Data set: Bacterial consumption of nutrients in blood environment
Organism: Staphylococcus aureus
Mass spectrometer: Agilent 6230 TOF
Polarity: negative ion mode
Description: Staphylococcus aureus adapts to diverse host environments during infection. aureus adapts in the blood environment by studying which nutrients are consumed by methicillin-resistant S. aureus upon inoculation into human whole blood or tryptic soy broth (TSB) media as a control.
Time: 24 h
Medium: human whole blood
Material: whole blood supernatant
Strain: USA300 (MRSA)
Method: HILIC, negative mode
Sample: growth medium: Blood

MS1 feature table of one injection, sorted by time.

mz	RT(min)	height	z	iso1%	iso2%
600.526	3.79	7.9e3	-	-	-
201.046	3.79	7.8e3	-	-	-
373.897	3.79	6.5e3	-	-	-
634.329	3.79	5.9e3	-	-	-
215.921	3.80	1.4e4	-	-	-
183.027	3.80	7.7e3	-	-	-
181.947	3.80	6.0e3	-	-	-
284.965	3.82	1.3e4	-	-	-
293.054	3.82	1.2e4	-	-	-
378.917	3.82	1.1e4	-	-	-
476.277	3.82	7.4e3	-	-	-
246.009	3.82	6.7e3	-	-	-
358.880	3.82	6.5e3	-	-	-
305.918	3.82	6.4e3	-	-	-
300.917	3.82	6.1e3	-	-	-
296.893	3.84	2.3e4	-	-	-
295.901	3.84	1.5e4	-	-	-
222.943	3.84	1.4e4	-	-	-
116.927	3.84	1.4e4	-	-	-
286.941	3.84	6.6e3	-	-	-
236.920	3.85	1.5e4	-	-	-
291.919	3.85	1.4e4	-	-	-
374.876	3.85	1.2e4	-	-	-
242.936	3.85	8.4e3	-	-	-
302.923	3.85	8.1e3	-	-	-
204.978	3.87	1.1e4	-	-	-
94.924	3.87	1.1e4	-	-	-
452.277	3.87	9.3e3	-	-	-
328.187	3.87	7.5e3	-	-	-
304.920	3.87	6.2e3	-	-	-
320.915	3.88	1.4e4	-	-	-
633.325	3.88	1.3e4	-	-	-
318.917	3.88	1.1e4	-	-	-
232.941	3.88	9.1e3	-	-	-
350.886	3.88	7.2e3	-	-	-
201.050	3.88	6.4e3	-	-	-
256.922	3.90	3.0e4	-	-	-
293.908	3.90	2.9e4	-	-	-
198.927	3.90	2.3e4	-	-	-
164.956	3.90	1.8e4	-	-	-
195.935	3.90	1.6e4	-	-	-
374.882	3.90	8.6e3	-	-	-
268.903	3.90	8.2e3	-	-	-
183.021	3.90	6.8e3	-	-	-
203.968	3.90	6.3e3	-	-	-
321.914	3.92	2.2e4	-	-	-
220.947	3.92	1.2e4	-	-	-
260.912	3.92	9.7e3	-	-	-
298.897	3.92	6.4e3	-	-	-
270.928	3.93	1.2e4	-	-	-
172.047	3.93	6.9e3	-	-	-
362.946	3.93	6.7e3	-	-	-
258.915	3.95	2.8e4	-	-	-
238.922	3.95	2.3e4	-	-	-
275.933	3.95	1.9e4	-	-	-
356.891	3.95	1.7e4	-	-	-
490.304	3.95	1.4e4	-	-	-
918.544	3.95	8.5e3	1	63	-
850.558	3.97	3.0e4	1	54	-
178.942	3.97	2.9e4	-	-	-
840.531	3.97	1.7e4	1	67	-
902.528	3.97	1.1e4	1	63	-
368.904	3.97	1.1e4	-	-	-
162.966	3.97	9.6e3	-	-	-
842.541	3.98	1.7e4	-	-	-
222.944	3.98	1.6e4	-	-	-
218.959	3.98	7.7e3	-	-	-
219.050	3.98	5.9e3	-	-	-
370.901	4.00	3.3e4	-	-	-
146.028	4.02	2.0e4	-	-	-
291.926	4.02	1.7e4	-	-	-
244.014	4.02	1.1e4	-	-	-
338.903	4.02	1.0e4	-	-	-
270.054	4.02	8.9e3	-	-	-
814.515	4.02	8.1e3	1	54	-
119.946	4.03	3.2e4	-	-	-
160.841	4.03	2.6e4	-	-	-
275.936	4.03	1.9e4	-	-	-
305.060	4.03	1.0e4	-	-	-
332.075	4.03	9.5e3	-	-	-
334.916	4.03	9.0e3	-	-	-
255.033	4.03	8.5e3	-	-	-
904.543	4.03	7.2e3	1	50	-
111.866	4.05	1.2e4	-	-	-
221.903	4.05	1.2e4	-	-	-
400.908	4.05	8.0e3	-	-	-
304.086	4.05	6.0e3	-	-	-
282.985	4.07	2.5e4	-	-	-
852.571	4.07	2.4e4	1	50	-
222.947	4.07	1.7e4	-	-	-
843.546	4.07	1.5e4	1	68	-
824.543	4.07	1.3e4	1	52	-
224.044	4.07	9.1e3	-	-	-
243.038	4.07	7.5e3	-	-	-
288.063	4.07	6.7e3	-	-	-
920.558	4.07	6.5e3	-	-	-
162.838	4.08	2.3e4	-	-	-
539.137	4.08	1.4e4	-	-	-
204.975	4.08	1.2e4	-	-	-
936.492	4.08	9.0e3	-	-	-
189.005	4.08	7.8e3	-	-	-
390.872	4.08	7.3e3	-	-	-
280.106	4.08	6.8e3	-	-	-
439.227	4.08	6.5e3	-	-	-
207.009	4.08	6.3e3	-	-	-
235.963	4.10	1.6e4	-	-	-
391.101	4.10	1.5e4	-	-	-
264.933	4.10	1.2e4	-	-	-
962.530	4.10	1.0e4	-	-	-
874.489	4.10	7.9e3	-	-	-
876.506	4.10	7.8e3	-	-	-
264.970	4.10	7.3e3	-	-	-
259.124	4.10	6.3e3	-	-	-
910.526	4.10	6.3e3	1	76	-
418.116	4.10	5.9e3	-	-	-
186.002	4.12	1.3e4	-	-	-
285.043	4.12	1.1e4	-	-	-
121.943	4.12	1.1e4	-	-	-
252.017	4.12	9.8e3	-	-	-
285.935	4.12	8.3e3	-	-	-
259.041	4.12	7.3e3	-	-	-
401.131	4.12	6.7e3	-	-	-
549.166	4.12	6.6e3	-	-	-
309.027	4.12	6.5e3	-	-	-
393.100	4.12	6.0e3	-	-	-
894.546	4.13	2.7e4	1	56	-
878.532	4.13	2.3e4	1	57	-
884.518	4.13	1.4e4	1	57	-
258.023	4.13	1.2e4	-	-	-
224.046	4.13	1.1e4	-	-	-
242.043	4.13	9.4e3	-	-	-
952.505	4.13	9.0e3	-	-	-
164.835	4.13	8.3e3	-	-	-
375.186	4.13	7.8e3	-	-	-
423.167	4.13	7.8e3	-	-	-
280.100	4.13	6.5e3	-	-	-
503.147	4.13	6.2e3	-	-	-
222.049	4.15	2.7e4	-	-	-
282.990	4.15	2.5e4	-	-	-
275.938	4.15	2.1e4	-	-	-
1022.480	4.15	1.1e4	-	-	-
946.517	4.15	8.7e3	1	52	-
976.509	4.15	6.9e3	-	-	-
409.146	4.17	7.3e3	-	-	-
353.916	4.17	7.2e3	-	-	-
434.875	4.17	6.1e3	-	-	-
818.537	4.18	2.8e4	-	-	-
348.168	4.18	1.8e4	-	-	-
278.113	4.18	1.6e4	-	-	-
215.920	4.18	1.2e4	-	-	-
325.113	4.18	1.0e4	-	-	-
963.530	4.18	7.5e3	-	-	-
157.975	4.18	6.4e3	-	-	-
256.930	4.20	2.8e4	-	-	-
291.931	4.20	1.8e4	-	-	-
328.185	4.20	1.6e4	-	-	-
800.542	4.20	1.0e4	1	67	-
375.183	4.20	6.7e3	-	-	-
289.137	4.20	6.6e3	-	-	-
439.241	4.20	6.2e3	-	-	-
89.024	4.23	2.0e4	-	-	-
896.559	4.23	1.4e4	1	42	-
236.921	4.23	1.2e4	-	-	-
886.525	4.23	1.1e4	-	-	-
217.025	4.23	1.1e4	-	-	-
159.064	4.23	9.9e3	-	-	-
202.100	4.23	8.5e3	-	-	-
209.938	4.23	6.6e3	-	-	-
416.885	4.23	6.2e3	-	-	-
160.960	4.25	1.6e4	-	-	-
553.147	4.25	7.7e3	-	-	-
256.935	4.27	2.3e4	-	-	-
158.989	4.27	2.3e4	-	-	-
368.912	4.27	1.5e4	-	-	-
132.012	4.27	9.7e3	-	-	-
279.078	4.27	8.8e3	-	-	-
350.163	4.27	8.5e3	-	-	-
331.959	4.27	7.9e3	-	-	-
954.512	4.27	6.3e3	-	-	-
374.883	4.27	6.2e3	-	-	-
207.008	4.27	6.0e3	-	-	-
819.543	4.28	1.5e4	1	67	-
104.954	4.28	9.0e3	-	-	-
302.066	4.28	8.5e3	-	-	-
147.972	4.28	8.3e3	-	-	-
302.923	4.28	7.3e3	-	-	-
242.094	4.28	6.9e3	-	-	-
136.998	4.28	6.3e3	-	-	-
964.542	4.28	6.2e3	-	-	-
284.971	4.30	1.2e4	-	-	-
329.962	4.30	1.1e4	-	-	-
830.584	4.30	8.6e3	-	-	-
162.962	4.30	7.9e3	-	-	-
329.085	4.30	6.3e3	-	-	-
358.196	4.32	1.4e4	-	-	-
855.572	4.32	9.4e3	-	-	-
374.889	4.32	7.4e3	-	-	-
887.532	4.32	6.6e3	1	80	-
238.080	4.32	6.6e3	-	-	-
489.129	4.32	6.3e3	-	-	-
360.998	4.33	1.9e4	-	-	-
216.024	4.33	9.5e3	-	-	-
1036.493	4.33	6.6e3	-	-	-
188.090	4.33	6.0e3	-	-	-
922.539	4.33	6.0e3	1	67	-
270.948	4.35	1.8e4	-	-	-
1094.474	4.35	1.7e4	1	53	28
190.069	4.35	1.2e4	-	-	-
1116.457	4.35	1.1e4	1	61	-
148.969	4.35	1.1e4	-	-	-
215.922	4.35	1.1e4	-	-	-
1138.439	4.35	7.6e3	1	55	-
267.115	4.35	6.4e3	-	-	-
439.225	4.35	6.0e3	-	-	-
282.989	4.37	2.2e4	-	-	-
860.518	4.37	1.4e4	1	58	53
206.963	4.37	1.3e4	-	-	-
938.529	4.37	1.1e4	1	65	33
251.086	4.37	7.2e3	-	-	-
854.558	4.38	1.6e4	-	-	-
99.971	4.38	1.0e4	-	-	-
223.048	4.38	8.2e3	-	-	-
318.115	4.38	8.0e3	-	-	-
220.953	4.40	1.6e4	-	-	-
871.551	4.40	1.4e4	1	45	-
270.052	4.40	9.6e3	-	-	-
253.049	4.40	8.0e3	-	-	-
117.019	4.40	6.9e3	-	-	-
912.500	4.40	6.2e3	-	-	-
201.047	4.40	6.0e3	-	-	-
102.957	4.42	2.7e4	-	-	-
187.008	4.42	9.1e3	-	-	-
162.959	4.42	7.5e3	-	-	-
189.001	4.42	7.2e3	-	-	-
362.961	4.42	6.6e3	-	-	-
275.942	4.43	2.3e4	-	-	-
88.004	4.43	8.6e3	-	-	-
242.092	4.43	6.6e3	-	-	-
239.992	4.45	3.1e4	-	-	-
870.546	4.45	2.9e4	-	-	-
804.567	4.45	1.9e4	-	-	-
186.008	4.45	1.3e4	-	-	-
928.505	4.45	7.3e3	-	-	-
293.928	4.47	2.3e4	-	-	-
374.896	4.47	6.9e3	-	-	-
295.042	4.48	1.2e4	-	-	-
236.925	4.48	1.1e4	-	-	-
259.046	4.48	6.7e3	-	-	-
245.032	4.48	6.1e3	-	-	-
301.072	4.50	1.3e4	-	-	-
759.149	4.52	1.3e4	1	36	78
831.177	4.52	9.6e3	-	-	-
905.147	4.52	6.5e3	-	-	-
769.177	4.53	2.7e4	1	30	38
847.192	4.53	1.7e4	1	36	-
728.209	4.53	1.6e4	-	-	-
255.030	4.53	1.3e4	-	-	-
1038.001	4.53	9.8e3	-	-	-
218.961	4.53	9.0e3	-	-	-
351.057	4.53	6.9e3	-	-	-
843.127	4.53	6.0e3	-	-	-
763.188	4.55	2.5e4	1	33	-
837.164	4.55	1.1e4	-	-	-
362.958	4.55	7.0e3	-	-	-
853.154	4.55	6.6e3	-	-	-
289.946	4.57	1.4e4	-	-	-
327.035	4.57	1.2e4	-	-	-
279.074	4.57	1.0e4	-	-	-
350.917	4.57	1.0e4	-	-	-
519.163	4.57	7.4e3	-	-	-
232.945	4.57	7.3e3	-	-	-
821.148	4.57	7.3e3	-	-	-
368.918	4.58	3.0e4	-	-	-
252.021	4.58	1.2e4	-	-	-
299.927	4.58	1.1e4	-	-	-
338.915	4.58	1.0e4	-	-	-
236.921	4.58	9.5e3	-	-	-
133.945	4.58	8.7e3	-	-	-
440.120	4.58	8.3e3	-	-	-
432.891	4.58	7.9e3	-	-	-
226.045	4.58	6.5e3	-	-	-
650.138	4.58	6.3e3	-	-	-
137.033	4.60	2.5e4	-	-	-
355.915	4.60	1.5e4	-	-	-
326.119	4.60	1.5e4	-	-	-
224.044	4.60	7.6e3	-	-	-
157.008	4.60	7.6e3	-	-	-
351.063	4.60	6.6e3	-	-	-
223.047	4.62	1.0e4	-	-	-
378.098	4.62	1.0e4	-	-	-
174.984	4.62	9.9e3	-	-	-
348.070	4.62	8.3e3	-	-	-
285.938	4.62	7.7e3	-	-	-
805.571	4.62	7.1e3	-	-	-
293.929	4.63	2.5e4	-	-	-
389.122	4.63	2.1e4	-	-	-
176.046	4.63	1.6e4	-	-	-
356.909	4.63	1.5e4	-	-	-
346.074	4.63	1.4e4	-	-	-
373.093	4.63	1.2e4	-	-	-
341.050	4.63	1.2e4	-	-	-
321.028	4.63	8.2e3	-	-	-
337.925	4.63	7.5e3	-	-	-
302.923	4.63	6.8e3	-	-	-
798.251	4.63	6.0e3	-	-	-
200.029	4.65	3.2e4	-	-	-
285.051	4.65	1.9e4	-	-	-
308.098	4.65	1.9e4	-	-	-
230.007	4.65	1.7e4	-	-	-
300.065	4.65	1.7e4	-	-	-
174.075	4.65	1.1e4	-	-	-
111.869	4.65	1.1e4	-	-	-
318.922	4.65	9.4e3	-	-	-
259.125	4.65	9.0e3	-	-	-
1038.010	4.65	8.1e3	-	-	-
171.061	4.65	6.8e3	-	-	-
549.166	4.65	6.7e3	-	-	-
308.008	4.65	6.2e3	-	-	-
246.024	4.67	1.9e4	-	-	-
88.039	4.67	1.2e4	-	-	-
270.057	4.67	1.2e4	-	-	-
265.070	4.67	1.1e4	-	-	-
310.094	4.67	8.5e3	-	-	-
383.034	4.67	8.5e3	-	-	-
327.179	4.67	7.4e3	-	-	-
373.911	4.67	7.3e3	-	-	-
570.139	4.67	6.8e3	-	-	-
549.158	4.67	6.1e3	-	-	-
369.921	4.67	6.0e3	-	-	-
762.473	4.68	2.4e4	1	47	-
280.102	4.68	2.2e4	-	-	-
461.214	4.68	2.1e4	-	-	-
341.117	4.68	2.0e4	-	-	-
364.157	4.68	1.4e4	-	-	-
488.233	4.68	1.4e4	-	-	-
353.039	4.68	1.1e4	-	-	-
348.163	4.68	1.0e4	-	-	-
189.996	4.68	9.3e3	-	-	-
286.137	4.68	8.8e3	-	-	-
231.024	4.68	8.1e3	-	-	-
539.135	4.68	7.8e3	-	-	-
360.988	4.70	2.9e4	-	-	-
286.952	4.70	2.3e4	-	-	-
334.929	4.70	1.8e4	-	-	-
425.238	4.70	1.6e4	1	38	-
407.151	4.70	1.2e4	-	-	-
343.009	4.70	8.7e3	-	-	-
362.968	4.70	8.0e3	-	-	-
351.056	4.70	7.7e3	-	-	-
278.120	4.70	7.6e3	-	-	-
219.060	4.70	6.8e3	-	-	-
345.003	4.70	6.3e3	-	-	-
254.957	4.72	3.0e4	-	-	-
222.952	4.72	2.5e4	-	-	-
224.950	4.72	2.3e4	-	-	-
271.069	4.72	1.4e4	-	-	-
545.279	4.72	9.6e3	-	-	-
339.056	4.72	9.3e3	-	-	-
153.975	4.72	7.3e3	-	-	-
172.021	4.73	3.1e4	-	-	-
173.091	4.73	2.6e4	-	-	-
160.954	4.73	2.6e4	-	-	-
257.058	4.73	2.2e4	-	-	-
301.069	4.73	1.9e4	-	-	-
164.070	4.73	1.9e4	-	-	-
316.040	4.73	1.7e4	-	-	-
677.543	4.73	1.6e4	1	49	-
170.945	4.73	1.6e4	-	-	-
309.067	4.73	1.4e4	-	-	-
517.255	4.73	1.0e4	1	44	-
187.106	4.73	9.2e3	-	-	-
175.047	4.73	8.9e3	-	-	-
629.380	4.73	8.6e3	1	46	-
210.075	4.73	7.9e3	-	-	-
103.976	4.73	7.5e3	-	-	-
118.051	4.73	6.5e3	-	-	-
262.055	4.75	2.7e4	-	-	-
294.130	4.75	2.3e4	-	-	-
232.057	4.75	2.3e4	-	-	-
216.029	4.75	2.1e4	-	-	-
176.046	4.75	2.0e4	-	-	-
318.116	4.75	1.9e4	-	-	-
239.046	4.75	1.7e4	-	-	-
299.124	4.75	1.2e4	-	-	-
306.918	4.75	9.6e3	-	-	-
284.095	4.75	8.6e3	-	-	-
162.954	4.75	7.6e3	-	-	-
65.999	4.75	7.3e3	-	-	-
398.098	4.75	7.3e3	-	-	-
608.377	4.75	7.1e3	-	-	-
202.967	4.75	6.7e3	-	-	-
239.042	4.77	1.7e4	-	-	-
320.131	4.77	1.6e4	-	-	-
279.071	4.77	1.4e4	-	-	-
177.064	4.77	1.3e4	-	-	-
250.126	4.77	1.1e4	-	-	-
252.141	4.77	6.9e3	-	-	-
151.050	4.78	2.6e4	-	-	-
252.043	4.78	1.2e4	-	-	-
581.525	4.78	1.2e4	1	42	-
